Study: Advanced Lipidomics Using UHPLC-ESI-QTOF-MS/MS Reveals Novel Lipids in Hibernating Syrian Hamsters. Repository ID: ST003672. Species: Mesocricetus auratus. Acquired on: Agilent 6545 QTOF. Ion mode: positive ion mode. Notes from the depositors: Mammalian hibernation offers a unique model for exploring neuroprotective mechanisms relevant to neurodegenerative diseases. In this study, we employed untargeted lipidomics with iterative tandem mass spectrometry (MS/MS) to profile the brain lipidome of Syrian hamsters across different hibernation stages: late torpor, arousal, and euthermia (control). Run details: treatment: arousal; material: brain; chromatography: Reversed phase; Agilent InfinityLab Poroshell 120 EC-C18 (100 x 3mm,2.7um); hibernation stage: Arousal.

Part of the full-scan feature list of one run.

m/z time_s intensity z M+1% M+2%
502.292 870 6.0e2 - - -
142.159 870 5.8e2 - - -
320.294 870 5.5e2 - - -
371.228 871 6.6e2 - - -
500.380 871 5.1e2 - - -
229.002 871 4.9e2 - - -
549.972 871 4.6e2 - - -
907.771 872 2.6e3 1 63 27
923.746 872 2.3e3 1 70 33
108.081 872 6.2e2 - - -
466.368 872 5.7e2 - - -
256.300 872 4.9e2 - - -
323.043 873 9.1e2 - - -
284.179 873 5.0e2 - - -
667.644 873 4.7e2 - - -
876.801 874 3.3e3 - - -
140.143 874 1.1e3 - - -
457.411 874 7.4e2 - - -
620.953 874 6.0e2 - - -
270.997 874 5.1e2 - - -
993.883 874 4.8e2 - - -
881.756 875 2.1e3 1 52 -
897.731 875 1.5e3 1 65 33
268.300 875 7.5e2 - - -
427.389 875 7.4e2 - - -
116.107 875 7.3e2 - - -
273.184 875 5.9e2 - - -
849.766 875 4.6e2 - - -
855.740 876 1.5e3 1 74 -
128.125 876 1.4e3 - - -
227.216 876 5.8e2 - - -
400.377 876 4.7e2 - - -
737.540 876 4.7e2 - - -
850.785 877 3.2e3 - - -
871.715 877 1.4e3 1 62 -
393.297 877 6.8e2 - - -
392.355 877 5.7e2 - - -
809.735 877 4.9e2 - - -
440.386 877 4.8e2 - - -
911.010 877 4.7e2 - - -
185.166 878 8.3e2 - - -
165.138 878 6.4e2 - - -
950.895 878 6.0e2 - - -
297.986 878 5.7e2 - - -
228.196 878 5.1e2 - - -
378.331 878 4.9e2 - - -
361.366 879 5.9e2 - - -
848.856 879 5.8e2 - - -
361.223 879 5.3e2 - - -
484.411 879 5.0e2 - - -
689.523 879 4.9e2 - - -
110.084 880 8.9e2 - - -
450.341 880 8.8e2 - - -
279.159 880 5.9e2 - - -
168.152 880 5.5e2 - - -
550.989 880 4.5e2 - - -
358.367 881 5.9e2 - - -
613.476 881 5.9e2 - - -
267.053 881 5.7e2 - - -
181.170 881 4.8e2 - - -
810.970 881 4.8e2 - - -
414.981 882 4.8e2 - - -
779.760 883 7.6e2 1 73 -
961.937 883 7.2e2 - - -
453.165 883 5.8e2 - - -
151.121 883 5.5e2 - - -
226.182 883 5.2e2 - - -
477.031 883 5.0e2 - - -
810.749 883 4.6e2 - - -
934.923 884 8.3e2 1 67 -
443.012 884 7.2e2 - - -
978.949 884 5.3e2 - - -
777.779 885 6.8e2 - - -
351.194 885 6.2e2 - - -
440.358 885 5.9e2 - - -
334.222 885 5.5e2 - - -
590.533 885 5.2e2 - - -
251.185 885 5.0e2 - - -
167.154 886 1.9e3 - - -
934.893 886 1.2e3 1 68 -
972.937 886 4.7e2 - - -
829.003 886 4.7e2 - - -
776.572 887 6.7e2 - - -
229.002 887 6.6e2 - - -
157.975 887 5.9e2 - - -
400.378 887 5.5e2 - - -
256.299 887 4.8e2 - - -
950.895 887 4.8e2 - - -
823.750 887 4.6e2 - - -
864.800 888 8.2e2 - - -
270.967 888 7.1e2 - - -
164.922 888 6.5e2 - - -
103.955 889 7.2e2 - - -
465.331 890 7.6e2 - - -
1009.876 890 6.4e2 1 92 -
166.122 890 5.2e2 - - -
558.437 891 6.7e2 - - -
122.097 891 6.0e2 - - -
349.020 891 5.4e2 - - -
439.148 891 5.1e2 - - -
404.364 891 4.7e2 - - -
931.843 892 1.1e3 1 78 -
379.281 892 5.9e2 - - -
651.645 892 4.6e2 - - -
632.997 892 4.6e2 - - -
843.740 893 1.4e3 1 63 -
477.310 893 8.9e2 - - -
228.196 893 5.6e2 - - -
184.133 893 5.6e2 - - -
838.784 894 3.1e3 1 61 -
905.828 894 1.9e3 1 77 -
859.715 894 1.1e3 1 77 -
144.102 894 5.3e2 - - -
430.293 894 5.2e2 - - -
946.926 894 5.2e2 - - -
550.989 894 5.0e2 - - -
585.444 894 4.8e2 - - -
606.459 894 4.6e2 - - -
436.999 895 1.7e3 - - -
242.006 895 1.0e3 - - -
742.993 895 7.1e2 - - -
466.370 895 6.1e2 - - -
416.372 895 5.2e2 - - -
596.586 895 5.0e2 - - -
620.951 895 4.9e2 - - -
522.952 895 4.7e2 - - -
428.375 896 1.1e3 - - -
454.373 896 5.9e2 - - -
528.410 896 5.8e2 - - -
703.537 896 5.0e2 - - -
327.002 897 1.2e3 - - -
599.461 897 7.0e2 - - -
773.643 897 5.8e2 - - -
343.131 897 5.1e2 - - -
465.388 898 8.4e2 - - -
508.456 898 6.0e2 - - -
258.279 898 5.5e2 - - -
793.774 898 5.0e2 - - -
226.186 898 5.0e2 - - -
344.298 898 4.7e2 - - -
469.315 898 4.7e2 - - -
123.091 899 6.0e2 - - -
256.300 899 5.8e2 - - -
850.988 899 4.9e2 - - -
538.947 899 4.7e2 - - -
765.577 900 7.9e2 - - -
673.025 900 7.6e2 - - -
214.011 900 6.4e2 - - -
985.891 900 6.3e2 1 85 -
240.154 900 6.0e2 - - -
224.212 900 5.5e2 - - -
637.623 900 5.3e2 - - -
238.987 900 5.3e2 - - -
339.038 900 5.1e2 - - -
157.974 900 4.8e2 - - -
866.982 901 7.1e2 - - -
132.138 901 6.8e2 - - -
345.232 901 6.6e2 - - -
760.579 901 4.7e2 - - -
457.288 901 4.6e2 - - -
992.964 902 6.5e2 1 75 -
306.307 902 6.1e2 - - -
270.999 902 5.7e2 - - -
948.941 903 8.6e2 - - -
436.383 903 5.4e2 - - -
737.540 903 5.1e2 - - -
298.962 903 5.0e2 - - -
334.222 903 4.7e2 - - -
623.013 904 8.2e2 - - -
167.964 904 8.2e2 - - -
122.097 904 5.3e2 - - -
565.966 904 4.8e2 - - -
226.989 905 1.3e3 - - -
1024.896 905 6.9e2 - - -
215.983 905 6.9e2 - - -
101.060 905 5.4e2 - - -
416.373 905 5.3e2 - - -
442.338 905 5.0e2 - - -
120.984 905 4.8e2 - - -
184.134 906 6.8e2 - - -
123.117 906 5.9e2 - - -
797.016 906 5.4e2 - - -
227.218 907 5.0e2 - - -
509.414 907 4.6e2 - - -
128.126 908 1.4e3 - - -
271.973 908 9.1e2 - - -
358.367 908 5.5e2 - - -
422.363 908 4.8e2 - - -
1023.892 909 8.6e2 - - -
389.257 909 8.3e2 - - -
172.133 909 5.2e2 - - -
726.997 909 4.9e2 - - -
341.397 909 4.8e2 - - -
485.440 910 6.9e2 - - -
971.876 910 6.3e2 1 82 -
909.788 911 7.0e2 1 79 -
150.127 911 4.9e2 - - -
904.832 912 1.2e3 1 76 -
392.990 912 9.7e2 - - -
370.387 912 8.7e2 - - -
925.764 912 7.2e2 1 62 -
270.315 912 6.1e2 - - -
123.092 912 4.8e2 - - -
306.306 912 4.7e2 - - -
110.084 913 1.1e3 - - -
883.771 913 7.9e2 1 81 -
528.409 913 5.4e2 - - -
361.365 913 5.3e2 - - -
585.446 913 5.1e2 - - -
873.730 914 3.1e3 1 47 19
857.756 914 3.0e3 1 52 21
878.816 914 1.5e3 - - -
899.746 914 9.0e2 1 58 -
401.348 915 1.1e3 - - -
452.993 915 1.1e3 - - -
120.985 915 6.3e2 - - -
142.159 915 5.8e2 - - -
286.962 915 5.6e2 - - -
604.959 915 5.6e2 - - -
383.027 916 6.1e2 - - -
168.150 916 4.9e2 - - -
810.970 916 4.5e2 - - -
296.295 917 6.1e2 - - -
465.388 918 8.3e2 - - -
279.159 918 7.2e2 - - -
337.179 918 6.9e2 - - -
334.223 918 5.6e2 - - -
458.324 918 4.9e2 - - -
399.235 918 4.7e2 - - -
388.317 919 1.3e3 - - -
882.568 919 7.7e2 - - -
522.953 919 6.0e2 - - -
637.624 919 4.8e2 - - -
169.170 920 1.6e3 - - -
212.201 920 7.3e2 - - -
774.980 920 5.0e2 - - -
494.566 920 4.6e2 - - -
358.367 921 6.3e2 - - -
321.227 921 5.4e2 - - -
773.642 921 5.3e2 - - -
464.430 921 5.3e2 - - -
395.027 921 5.1e2 - - -
365.105 922 6.8e2 - - -
103.955 922 6.7e2 - - -
415.274 922 6.5e2 - - -
1038.910 922 5.6e2 - - -
251.185 922 5.2e2 - - -
344.299 922 5.1e2 - - -
1006.979 923 4.8e2 - - -
440.386 923 4.5e2 - - -
963.959 924 5.0e2 - - -
565.967 925 5.7e2 - - -
850.987 925 5.1e2 - - -
528.437 925 5.1e2 - - -
521.336 925 5.0e2 - - -
699.017 925 4.8e2 - - -
227.001 926 9.4e2 - - -
449.035 926 5.9e2 - - -
528.411 926 5.7e2 - - -
728.951 926 4.8e2 - - -
807.791 927 5.4e2 - - -
361.223 927 5.1e2 - - -
514.419 927 4.8e2 - - -
436.383 927 4.6e2 - - -
320.294 928 5.5e2 - - -
702.969 928 5.0e2 - - -
440.950 928 4.7e2 - - -
216.959 929 1.2e3 - - -
1037.906 929 7.2e2 - - -
349.020 929 6.7e2 - - -
151.122 929 6.5e2 - - -
256.300 929 6.2e2 - - -
585.444 929 5.4e2 - - -
824.517 929 5.1e2 - - -
170.998 929 5.0e2 - - -
270.999 929 4.7e2 - - -
336.311 930 7.8e2 - - -
962.928 930 4.6e2 - - -
934.866 931 6.8e2 - - -
123.092 931 5.6e2 - - -
550.990 931 5.1e2 - - -
253.002 931 5.1e2 - - -
351.194 932 5.2e2 - - -
604.980 932 5.1e2 - - -
533.976 932 4.7e2 - - -
933.860 933 6.7e2 - - -
192.138 933 6.6e2 - - -
553.372 933 5.5e2 - - -
484.385 934 6.5e2 - - -
258.278 934 6.2e2 - - -
228.196 934 5.9e2 - - -
898.972 934 5.5e2 - - -
586.466 934 5.0e2 - - -
392.355 934 4.8e2 - - -
137.107 934 4.7e2 - - -
715.010 934 4.7e2 - - -
214.012 935 5.6e2 - - -
227.217 935 5.5e2 - - -
439.147 935 4.9e2 - - -
871.770 936 6.1e2 - - -
887.747 936 5.8e2 - - -
911.010 936 5.6e2 - - -
907.843 937 2.6e3 1 65 24
867.818 937 7.9e2 - - -
519.379 937 4.6e2 - - -
338.255 938 7.8e2 - - -
229.002 938 5.0e2 - - -
240.153 939 6.7e2 - - -
440.357 939 6.6e2 - - -
267.053 939 5.6e2 - - -
697.652 939 5.5e2 - - -
277.147 939 5.0e2 - - -
409.372 940 7.7e2 - - -
790.587 940 5.9e2 - - -
333.299 940 5.9e2 - - -
549.972 940 5.8e2 - - -
972.933 940 5.8e2 - - -
509.020 941 9.7e2 - - -
168.148 941 6.4e2 - - -
960.883 941 5.3e2 - - -
443.012 942 7.4e2 - - -
227.219 942 5.4e2 - - -
956.938 942 4.8e2 - - -
465.388 943 7.8e2 - - -
345.231 943 7.1e2 - - -
181.170 943 6.2e2 - - -
1051.923 943 6.1e2 - - -
155.117 943 4.6e2 - - -
300.289 944 7.2e2 - - -
586.459 944 5.6e2 - - -
508.456 944 5.2e2 - - -
393.008 945 9.0e2 - - -
813.010 945 7.0e2 - - -
525.015 945 6.4e2 - - -
270.996 945 5.3e2 - - -
422.354 945 4.8e2 - - -
224.212 946 6.1e2 - - -
144.102 946 5.2e2 - - -
585.444 946 5.1e2 - - -
976.973 947 6.8e2 1 93 -
226.188 947 4.6e2 - - -
421.361 948 1.1e3 - - -
550.989 948 5.7e2 - - -
613.477 948 5.7e2 - - -
1052.925 948 5.3e2 - - -
108.081 949 6.3e2 - - -
430.293 949 5.4e2 - - -
466.373 949 5.3e2 - - -
774.980 949 5.1e2 - - -
1000.918 949 5.0e2 - - -
228.196 950 5.5e2 - - -
214.011 950 5.3e2 - - -
400.378 950 4.8e2 - - -
648.984 950 4.7e2 - - -
227.213 951 6.4e2 - - -
138.092 951 6.2e2 - - -
481.399 951 6.1e2 - - -
453.166 951 5.9e2 - - -
351.037 951 5.4e2 - - -
538.948 951 5.1e2 - - -
858.936 951 4.7e2 - - -
562.992 952 1.8e3 - - -
136.112 952 6.7e2 - - -
863.779 952 5.7e2 - - -
258.279 952 5.7e2 - - -
284.993 953 2.2e3 - - -
114.111 953 1.7e3 - - -
956.939 953 5.0e2 - - -
810.970 954 5.7e2 - - -
339.038 954 5.1e2 - - -
142.158 954 5.1e2 - - -
126.973 954 5.0e2 - - -
414.982 954 4.8e2 - - -
137.108 954 4.6e2 - - -
152.144 955 2.0e3 - - -
449.395 955 1.1e3 - - -
343.131 955 7.3e2 - - -
256.299 955 5.4e2 - - -
823.749 955 5.3e2 - - -
454.373 956 5.8e2 - - -
150.127 956 5.4e2 - - -
103.956 956 5.2e2 - - -
172.132 956 4.7e2 - - -
443.346 957 9.0e2 - - -
286.962 957 5.6e2 - - -
358.368 957 5.5e2 - - -
168.149 957 5.2e2 - - -
170.999 957 4.6e2 - - -
421.004 958 1.9e3 - - -
906.849 958 1.2e3 - - -
927.777 958 5.5e2 - - -
552.482 958 4.8e2 - - -
277.147 958 4.6e2 - - -
571.428 958 4.6e2 - - -
973.891 959 7.1e2 1 87 -
477.030 959 6.0e2 - - -
101.060 959 5.7e2 - - -
715.011 959 5.5e2 - - -
911.800 959 5.4e2 - - -
155.118 959 4.5e2 - - -
